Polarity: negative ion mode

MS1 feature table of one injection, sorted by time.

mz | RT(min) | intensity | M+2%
571.980 | 4.53 | 2.1e1 | -
919.187 | 4.54 | 1.3e1 | -
582.215 | 4.55 | 9.5e0 | -
115.918 | 4.56 | 1.4e1 | -
484.113 | 4.56 | 1.1e1 | -
740.196 | 4.56 | 8.1e0 | -
697.189 | 4.57 | 1.1e1 | -
729.246 | 4.57 | 1.0e1 | -
852.145 | 4.57 | 1.2e1 | -
100.935 | 4.57 | 8.6e0 | -
633.047 | 4.57 | 7.6e0 | -
919.299 | 4.59 | 1.1e1 | -
137.009 | 4.60 | 4.1e1 | -
183.018 | 4.60 | 1.3e1 | -
645.150 | 4.61 | 2.5e1 | -
646.119 | 4.62 | 2.1e1 | -
718.067 | 4.62 | 1.2e1 | -
633.277 | 4.64 | 3.4e1 | -
975.376 | 4.65 | 4.1e1 | -
907.331 | 4.65 | 3.1e1 | -
206.973 | 4.65 | 1.2e1 | -
118.990 | 4.65 | 7.7e0 | -
427.201 | 4.66 | 2.6e1 | -
115.922 | 4.66 | 1.6e1 | -
307.175 | 4.67 | 1.0e1 | -
174.883 | 4.67 | 7.1e0 | -
474.151 | 4.68 | 1.9e1 | -
670.081 | 4.68 | 5.1e0 | -
621.130 | 4.68 | 3.7e1 | -
607.173 | 4.68 | 3.5e1 | -
591.176 | 4.69 | 1.8e1 | -
352.855 | 4.69 | 6.1e0 | -
330.146 | 4.70 | 4.0e1 | -
718.283 | 4.70 | 3.8e1 | -
872.337 | 4.71 | 1.5e1 | -
779.262 | 4.72 | 1.3e1 | -
178.980 | 4.72 | 7.8e0 | -
930.252 | 4.72 | 7.1e0 | -
781.301 | 4.73 | 3.7e1 | -
369.027 | 4.74 | 2.8e1 | -
101.023 | 4.74 | 1.5e1 | -
103.923 | 4.74 | 8.1e0 | -
165.904 | 4.74 | 4.1e0 | -
270.117 | 4.74 | 3.0e0 | -
555.228 | 4.74 | 2.0e1 | -
455.032 | 4.74 | 1.9e1 | -
206.976 | 4.74 | 1.3e1 | -
190.927 | 4.74 | 8.1e0 | -
173.872 | 4.75 | 1.3e1 | -
114.942 | 4.75 | 5.1e0 | -
577.148 | 4.76 | 3.3e1 | -
183.014 | 4.76 | 1.3e1 | -
293.075 | 4.76 | 8.1e0 | -
162.895 | 4.76 | 6.1e0 | -
352.847 | 4.76 | 5.1e0 | -
207.012 | 4.77 | 3.8e1 | -
102.950 | 4.77 | 2.5e1 | -
474.152 | 4.77 | 1.8e1 | -
848.253 | 4.77 | 5.1e0 | -
777.310 | 4.77 | 4.1e0 | -
586.201 | 4.78 | 8.1e0 | -
820.296 | 4.79 | 2.0e1 | -
359.145 | 4.79 | 1.9e1 | -
146.940 | 4.79 | 1.3e1 | -
134.990 | 4.79 | 6.1e0 | -
650.169 | 4.80 | 1.6e1 | -
100.933 | 4.80 | 1.2e1 | -
633.102 | 4.80 | 8.1e0 | -
648.154 | 4.80 | 6.0e0 | -
931.249 | 4.80 | 5.1e0 | -
595.206 | 4.81 | 1.5e1 | -
539.342 | 4.81 | 1.2e1 | -
585.205 | 4.82 | 1.8e1 | -
771.177 | 4.82 | 7.4e0 | -
133.019 | 4.82 | 5.1e0 | -
665.161 | 4.83 | 4.1e1 | -
755.246 | 4.83 | 2.5e1 | -
1017.381 | 4.83 | 1.4e1 | -
346.124 | 4.83 | 8.1e0 | -
1013.334 | 4.83 | 3.0e0 | -
345.105 | 4.84 | 2.0e1 | -
577.158 | 4.84 | 1.6e1 | -
358.026 | 4.84 | 1.4e1 | -
584.639 | 4.84 | 1.4e1 | -
761.248 | 4.84 | 9.1e0 | -
137.007 | 4.85 | 3.2e1 | -
447.067 | 4.85 | 1.7e1 | -
199.101 | 4.87 | 3.1e1 | -
183.014 | 4.87 | 1.8e1 | -
719.093 | 4.89 | 3.2e1 | -
1469.151 | 4.89 | 3.2e1 | -
1128.076 | 4.89 | 3.0e1 | -
1131.064 | 4.89 | 1.8e1 | -
995.357 | 4.89 | 8.1e0 | -
479.998 | 4.90 | 4.2e1 | -
780.060 | 4.90 | 3.6e1 | -
437.178 | 4.90 | 2.3e1 | -
195.029 | 4.90 | 1.8e1 | -
898.132 | 4.90 | 1.5e1 | -
585.122 | 4.90 | 1.4e1 | -
193.051 | 4.90 | 4.3e1 | -
207.032 | 4.90 | 3.7e1 | -
1058.177 | 4.90 | 3.5e1 | -
1808.239 | 4.90 | 3.5e1 | -
137.011 | 4.90 | 3.2e1 | -
206.090 | 4.90 | 2.9e1 | -
549.125 | 4.90 | 2.8e1 | -
116.007 | 4.90 | 2.3e1 | -
745.091 | 4.90 | 2.2e1 | -
115.921 | 4.90 | 2.0e1 | -
1805.221 | 4.91 | 3.9e1 | -
203.073 | 4.91 | 3.9e1 | -
699.120 | 4.91 | 3.6e1 | -
727.101 | 4.91 | 2.7e1 | -
153.058 | 4.91 | 2.7e1 | -
438.000 | 4.91 | 2.6e1 | -
151.042 | 4.91 | 2.3e1 | -
358.138 | 4.91 | 1.7e1 | -
1437.176 | 4.91 | 1.4e1 | -
778.057 | 4.92 | 2.8e1 | -
779.060 | 4.92 | 2.3e1 | -
135.044 | 4.92 | 2.0e1 | -
768.034 | 4.93 | 4.3e1 | -
463.940 | 4.93 | 4.3e1 | -
777.067 | 4.93 | 3.2e1 | -
766.025 | 4.93 | 1.8e1 | -
823.311 | 4.94 | 3.6e1 | -
433.110 | 4.94 | 2.1e1 | -
770.041 | 4.94 | 2.0e1 | -
396.983 | 4.94 | 1.6e1 | -
455.036 | 4.95 | 4.2e1 | -
1285.382 | 4.95 | 1.8e1 | -
435.994 | 4.95 | 1.1e1 | -
945.281 | 4.96 | 4.5e1 | -
787.983 | 4.96 | 1.3e1 | -
1466.114 | 4.96 | 2.2e1 | -
802.027 | 4.96 | 2.2e1 | -
227.939 | 4.96 | 1.7e1 | -
437.989 | 4.96 | 1.7e1 | -
762.051 | 4.96 | 1.2e1 | -
1129.076 | 4.97 | 3.8e1 | -
137.008 | 4.97 | 3.7e1 | -
465.934 | 4.97 | 3.3e1 | -
814.988 | 4.97 | 3.2e1 | -
579.142 | 4.97 | 2.3e1 | -
1132.083 | 4.97 | 2.1e1 | -
1131.084 | 4.97 | 1.6e1 | -
755.047 | 4.97 | 1.4e1 | -
1110.110 | 4.97 | 1.3e1 | -
1093.102 | 4.97 | 1.3e1 | -
366.011 | 4.97 | 6.7e0 | -
716.035 | 4.98 | 3.9e1 | -
116.010 | 4.98 | 3.4e1 | -
786.986 | 4.98 | 2.6e1 | -
1096.104 | 4.98 | 2.3e1 | -
700.126 | 4.98 | 2.2e1 | -
1092.136 | 4.98 | 1.9e1 | -
1098.113 | 4.98 | 1.7e1 | -
806.018 | 4.98 | 1.4e1 | -
710.144 | 4.98 | 1.0e1 | -
1124.070 | 4.99 | 4.3e1 | -
1075.135 | 4.99 | 4.2e1 | -
1096.126 | 4.99 | 2.6e1 | -
801.009 | 4.99 | 2.1e1 | -
153.054 | 4.99 | 1.6e1 | -
147.044 | 5.00 | 3.6e1 | -
1041.193 | 5.00 | 2.9e1 | -
816.007 | 5.00 | 1.7e1 | -
504.150 | 5.00 | 1.3e1 | -
143.952 | 5.01 | 4.2e1 | -
726.090 | 5.01 | 1.5e1 | -
555.920 | 5.01 | 9.1e0 | -
1179.295 | 5.01 | 2.6e1 | -
203.935 | 5.01 | 1.6e1 | -
231.932 | 5.02 | 3.9e1 | -
183.017 | 5.02 | 1.5e1 | -
191.069 | 5.02 | 9.1e0 | -
743.159 | 5.03 | 7.1e0 | -
442.108 | 5.04 | 1.3e1 | -
456.001 | 5.05 | 1.9e1 | -
931.262 | 5.05 | 1.2e1 | -
561.118 | 5.06 | 3.4e1 | -
103.922 | 5.06 | 1.4e1 | -
578.153 | 5.06 | 1.1e1 | -
426.093 | 5.06 | 1.0e1 | -
151.038 | 5.08 | 1.1e1 | -
173.870 | 5.08 | 7.8e0 | -
145.935 | 5.08 | 5.5e0 | -
100.935 | 5.10 | 1.2e1 | -
824.313 | 5.11 | 5.7e0 | -
416.107 | 5.12 | 3.3e1 | -
532.092 | 5.12 | 2.4e1 | -
856.333 | 5.12 | 7.1e0 | -
611.113 | 5.13 | 1.9e1 | -
224.063 | 5.14 | 1.0e1 | -
591.178 | 5.16 | 4.5e1 | -
178.977 | 5.16 | 1.2e1 | -
137.011 | 5.18 | 4.0e1 | -
484.000 | 5.18 | 1.7e1 | -
931.260 | 5.18 | 7.2e0 | -
